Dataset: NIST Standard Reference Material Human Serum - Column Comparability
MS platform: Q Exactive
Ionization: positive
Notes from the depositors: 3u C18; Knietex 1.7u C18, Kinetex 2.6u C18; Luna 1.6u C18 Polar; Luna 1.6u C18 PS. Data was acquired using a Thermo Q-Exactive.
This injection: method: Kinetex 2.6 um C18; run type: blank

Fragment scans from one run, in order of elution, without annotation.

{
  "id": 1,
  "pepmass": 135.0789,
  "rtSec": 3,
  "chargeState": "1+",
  "Mz": [61.969, 68.037, 84.032, 93.045, 93.070, 94.053, 135.079],
  "I": [2.2, 2.8, 4.9, 100.0, 3.1, 84.0, 53.2]
}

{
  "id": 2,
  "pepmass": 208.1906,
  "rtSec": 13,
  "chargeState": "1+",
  "Mz": [59.014, 80.007, 84.960, 102.970, 107.049, 123.974, 125.985, 139.977, 149.059, 174.985, 184.969, 185.927, 185.970, 203.939],
  "I": [4.0, 4.1, 31.6, 10.0, 5.7, 10.5, 4.3, 8.6, 37.0, 35.2, 100.0, 21.6, 8.3, 38.6]
}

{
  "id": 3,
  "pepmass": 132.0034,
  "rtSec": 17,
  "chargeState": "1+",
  "Mz": [62.929, 71.929, 72.937, 86.096, 88.004, 88.023, 89.002, 89.940, 90.903, 90.948, 97.008, 99.003, 107.950, 108.958, 113.964, 122.019, 125.961, 132.004],
  "I": [2.6, 3.7, 23.0, 3.5, 4.7, 2.7, 2.4, 2.1, 3.7, 11.7, 14.8, 43.8, 4.3, 3.4, 14.0, 100.0, 6.0, 2.1]
}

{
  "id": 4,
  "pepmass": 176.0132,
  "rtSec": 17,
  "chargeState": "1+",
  "Mz": [55.935, 88.969, 97.007, 106.992, 114.971, 125.002, 125.961, 128.951, 135.945, 146.961, 148.019, 151.938, 153.956, 153.997, 158.003, 158.962, 166.029, 176.013],
  "I": [6.6, 4.4, 22.0, 28.8, 25.6, 100.0, 4.2, 22.4, 10.7, 17.4, 9.3, 4.4, 10.3, 2.4, 22.3, 4.0, 8.6, 18.0]
}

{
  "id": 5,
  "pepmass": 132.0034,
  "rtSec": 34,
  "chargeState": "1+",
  "Mz": [62.929, 71.929, 72.937, 86.096, 88.004, 88.023, 89.940, 90.948, 97.008, 97.028, 99.003, 104.008, 107.950, 108.958, 113.964, 121.966, 122.019, 125.961],
  "I": [2.8, 3.8, 24.7, 3.8, 4.8, 5.7, 2.7, 13.0, 14.7, 3.0, 48.2, 2.0, 5.1, 4.1, 17.0, 2.7, 100.0, 7.1]
}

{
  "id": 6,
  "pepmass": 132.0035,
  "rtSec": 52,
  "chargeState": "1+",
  "Mz": [62.929, 71.930, 72.937, 78.997, 80.993, 86.096, 88.004, 88.023, 89.940, 90.948, 97.008, 99.003, 107.951, 108.958, 113.964, 122.019, 125.961, 132.003],
  "I": [2.2, 3.5, 21.9, 2.3, 2.5, 2.8, 2.4, 3.0, 2.1, 10.2, 14.7, 50.4, 4.2, 2.6, 13.1, 100.0, 7.1, 2.0]
}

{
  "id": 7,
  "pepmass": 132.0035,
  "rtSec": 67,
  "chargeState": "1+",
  "Mz": [71.930, 72.937, 78.997, 80.993, 86.096, 88.004, 88.023, 89.940, 90.948, 97.008, 99.003, 104.009, 107.950, 108.958, 113.964, 122.019, 125.961, 132.004],
  "I": [4.3, 26.1, 2.0, 2.2, 3.3, 2.3, 3.4, 2.6, 12.4, 14.2, 49.2, 2.1, 4.5, 3.2, 16.7, 100.0, 6.0, 2.3]
}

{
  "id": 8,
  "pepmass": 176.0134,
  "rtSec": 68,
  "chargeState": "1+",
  "Mz": [55.935, 88.969, 90.948, 97.008, 106.992, 107.951, 114.971, 125.003, 125.961, 128.951, 135.946, 146.961, 148.019, 153.956, 158.003, 158.962, 166.029, 176.013],
  "I": [11.1, 4.8, 2.4, 27.1, 33.7, 5.7, 27.9, 100.0, 6.9, 31.4, 15.0, 23.8, 7.0, 15.9, 23.5, 4.3, 8.3, 15.4]
}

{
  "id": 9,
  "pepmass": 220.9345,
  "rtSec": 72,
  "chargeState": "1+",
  "Mz": [84.960, 90.977, 97.984, 104.007, 174.985, 198.002, 198.018],
  "I": [11.5, 100.0, 6.8, 7.5, 36.2, 8.5, 15.4]
}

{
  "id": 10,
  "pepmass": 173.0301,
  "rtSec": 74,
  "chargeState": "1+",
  "Mz": [84.960, 89.940, 90.903, 99.003, 107.950, 122.019, 125.961, 130.966, 131.930, 132.004, 148.977, 149.941, 149.961, 149.980, 150.014, 150.975],
  "I": [3.0, 3.1, 3.4, 8.9, 2.9, 60.5, 5.5, 7.3, 2.8, 15.1, 21.1, 11.7, 2.3, 2.1, 100.0, 3.2]
}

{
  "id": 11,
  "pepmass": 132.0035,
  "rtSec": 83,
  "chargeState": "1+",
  "Mz": [71.929, 72.937, 80.993, 86.096, 88.004, 88.023, 89.940, 90.948, 97.008, 97.028, 99.003, 107.950, 108.958, 113.964, 122.019, 125.961],
  "I": [3.5, 25.8, 2.4, 3.8, 3.1, 3.1, 2.1, 11.5, 12.9, 2.1, 48.0, 3.9, 3.3, 15.0, 100.0, 6.1]
}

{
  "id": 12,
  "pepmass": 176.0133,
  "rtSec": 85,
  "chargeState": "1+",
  "Mz": [55.935, 78.997, 88.968, 97.008, 106.992, 107.950, 114.971, 125.002, 125.961, 128.951, 135.945, 146.961, 148.019, 153.956, 158.003, 158.962, 166.030, 176.013],
  "I": [9.6, 3.5, 4.0, 23.5, 26.8, 4.9, 23.2, 100.0, 7.6, 28.2, 11.3, 20.5, 6.3, 12.0, 19.3, 4.9, 6.1, 15.7]
}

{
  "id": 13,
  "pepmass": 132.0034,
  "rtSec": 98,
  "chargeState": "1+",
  "Mz": [71.930, 72.937, 78.997, 86.096, 88.004, 88.023, 89.940, 90.903, 90.948, 97.008, 99.003, 107.950, 108.958, 113.964, 121.966, 122.019, 125.961, 132.004],
  "I": [4.2, 25.1, 2.3, 2.9, 3.2, 3.6, 2.4, 2.2, 12.9, 15.1, 50.0, 3.9, 3.1, 16.7, 2.0, 100.0, 6.7, 2.4]
}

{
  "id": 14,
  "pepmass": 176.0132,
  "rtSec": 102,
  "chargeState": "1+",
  "Mz": [55.935, 78.997, 88.968, 97.008, 106.992, 107.950, 114.971, 125.002, 125.961, 128.951, 135.945, 146.961, 148.018, 151.938, 153.956, 158.003, 166.029, 176.013],
  "I": [9.5, 5.2, 5.1, 20.7, 33.6, 4.5, 30.1, 100.0, 7.4, 30.8, 16.5, 26.1, 6.4, 4.3, 11.4, 21.4, 7.5, 15.5]
}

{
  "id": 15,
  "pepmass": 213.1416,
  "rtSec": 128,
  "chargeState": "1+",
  "Mz": [69.045, 95.016, 113.016, 129.048, 131.027, 145.043, 146.045, 147.022, 179.100, 195.095, 195.131, 196.133, 197.110, 198.113, 213.142],
  "I": [1.0, 0.9, 1.2, 20.4, 5.6, 33.9, 1.0, 3.0, 6.2, 0.9, 19.4, 1.3, 9.4, 0.7, 100.0]
}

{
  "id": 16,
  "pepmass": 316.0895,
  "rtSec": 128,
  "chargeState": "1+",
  "Mz": [87.044, 91.054, 121.101, 148.977, 149.060, 208.981, 212.202, 222.996, 224.975, 275.063, 293.074, 294.075, 316.089],
  "I": [2.2, 2.2, 2.0, 27.4, 7.4, 9.3, 2.7, 4.5, 3.5, 26.1, 100.0, 3.5, 23.1]
}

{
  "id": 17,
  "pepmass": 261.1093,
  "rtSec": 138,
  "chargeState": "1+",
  "Mz": [56.062, 57.070, 88.076, 102.092, 106.086, 242.247, 261.109],
  "I": [10.2, 15.6, 12.7, 34.9, 10.3, 10.9, 100.0]
}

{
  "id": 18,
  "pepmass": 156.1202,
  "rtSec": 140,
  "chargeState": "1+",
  "Mz": [72.937, 77.042, 87.062, 90.948, 93.037, 105.073, 106.072, 113.964, 115.094, 115.964, 121.068, 128.089, 131.974, 133.104, 133.974],
  "I": [7.9, 10.6, 4.2, 3.1, 8.0, 100.0, 2.3, 12.2, 2.7, 2.2, 4.4, 2.2, 6.4, 25.2, 2.3]
}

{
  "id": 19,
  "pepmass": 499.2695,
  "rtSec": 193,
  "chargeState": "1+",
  "Mz": [149.096, 163.112, 219.175, 225.041, 249.131, 249.157, 250.134, 281.103, 282.106, 499.270],
  "I": [3.5, 6.7, 2.1, 2.1, 100.0, 3.6, 9.6, 40.2, 2.8, 46.4]
}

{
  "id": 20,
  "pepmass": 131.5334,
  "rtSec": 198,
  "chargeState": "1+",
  "Mz": [62.929, 87.004, 88.004, 89.002, 97.010, 98.007, 100.014, 106.015, 113.964, 115.964, 116.972, 117.959, 121.966],
  "I": [15.3, 8.8, 100.0, 20.5, 92.0, 19.9, 2.9, 6.1, 3.0, 34.7, 7.3, 6.0, 17.5]
}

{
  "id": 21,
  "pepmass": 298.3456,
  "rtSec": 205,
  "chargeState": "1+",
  "Mz": [74.060, 228.985, 298.346],
  "I": [8.7, 4.6, 100.0]
}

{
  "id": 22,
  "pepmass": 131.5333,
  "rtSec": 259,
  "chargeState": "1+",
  "Mz": [62.929, 78.999, 88.004, 89.002, 97.010, 98.007, 103.956, 106.015, 111.020, 115.964, 116.972, 117.959, 121.966],
  "I": [43.0, 3.9, 100.0, 26.3, 87.2, 17.0, 4.1, 4.9, 3.8, 29.5, 7.0, 4.6, 44.1]
}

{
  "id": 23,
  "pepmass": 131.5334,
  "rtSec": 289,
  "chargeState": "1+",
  "Mz": [62.929, 78.999, 88.004, 89.002, 97.010, 98.007, 100.014, 103.955, 106.015, 111.020, 115.964, 116.972, 117.959, 121.966],
  "I": [64.5, 2.3, 100.0, 19.7, 86.8, 17.6, 4.4, 5.7, 6.8, 5.0, 29.1, 7.0, 5.1, 72.0]
}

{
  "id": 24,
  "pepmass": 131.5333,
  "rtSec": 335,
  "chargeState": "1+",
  "Mz": [62.929, 88.004, 89.002, 97.009, 98.007, 100.014, 103.956, 106.015, 111.020, 115.964, 116.972, 117.959, 121.966],
  "I": [71.2, 100.0, 27.4, 93.3, 20.3, 4.7, 8.3, 4.8, 3.8, 32.1, 5.6, 5.7, 74.6]
}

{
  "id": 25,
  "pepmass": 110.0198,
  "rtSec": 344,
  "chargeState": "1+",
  "Mz": [69.045, 72.937, 77.999, 86.006, 87.004, 88.004, 90.948, 96.009, 97.009],
  "I": [2.1, 3.7, 5.2, 3.7, 100.0, 8.9, 2.7, 14.8, 6.6]
}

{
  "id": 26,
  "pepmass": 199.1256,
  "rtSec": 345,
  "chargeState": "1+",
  "Mz": [74.097, 130.966, 148.977, 158.154, 169.079, 176.960, 181.115, 182.118, 199.126],
  "I": [2.4, 3.6, 10.2, 5.3, 26.6, 3.0, 100.0, 6.1, 12.0]
}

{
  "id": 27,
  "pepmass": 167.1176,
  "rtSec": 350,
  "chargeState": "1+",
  "Mz": [124.087, 125.071, 125.082, 125.090, 126.077, 149.071, 167.118],
  "I": [100.0, 8.3, 5.0, 13.1, 4.7, 2.6, 4.3]
}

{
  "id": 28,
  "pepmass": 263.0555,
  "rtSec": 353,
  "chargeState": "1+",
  "Mz": [57.070, 58.066, 103.955, 121.966, 138.993, 139.977, 144.982, 162.009, 162.993, 179.035, 181.003, 189.091, 190.999, 204.019, 206.035, 239.908],
  "I": [3.0, 11.5, 9.0, 59.7, 8.0, 8.5, 93.3, 2.2, 41.8, 5.2, 100.0, 2.5, 4.9, 30.2, 6.8, 3.3]
}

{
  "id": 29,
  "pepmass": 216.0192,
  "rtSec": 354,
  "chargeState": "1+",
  "Mz": [80.948, 90.977, 148.977, 150.975, 151.937, 160.977, 162.993, 164.991, 165.995, 174.993, 177.008, 193.003, 194.006, 216.020],
  "I": [29.0, 8.4, 9.0, 14.9, 4.7, 4.0, 8.4, 55.4, 5.3, 2.2, 2.1, 100.0, 3.5, 13.3]
}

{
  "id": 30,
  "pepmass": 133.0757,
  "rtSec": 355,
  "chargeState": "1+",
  "Mz": [62.929, 64.928, 88.004, 89.002, 90.001, 97.010, 98.007, 99.006, 101.011, 103.956, 105.954, 107.012, 117.959, 118.967, 121.966, 122.970, 123.964, 133.076],
  "I": [29.9, 96.2, 3.4, 52.6, 10.4, 5.7, 37.1, 9.6, 3.6, 3.1, 8.7, 2.8, 17.1, 2.7, 23.0, 5.8, 100.0, 32.4]
}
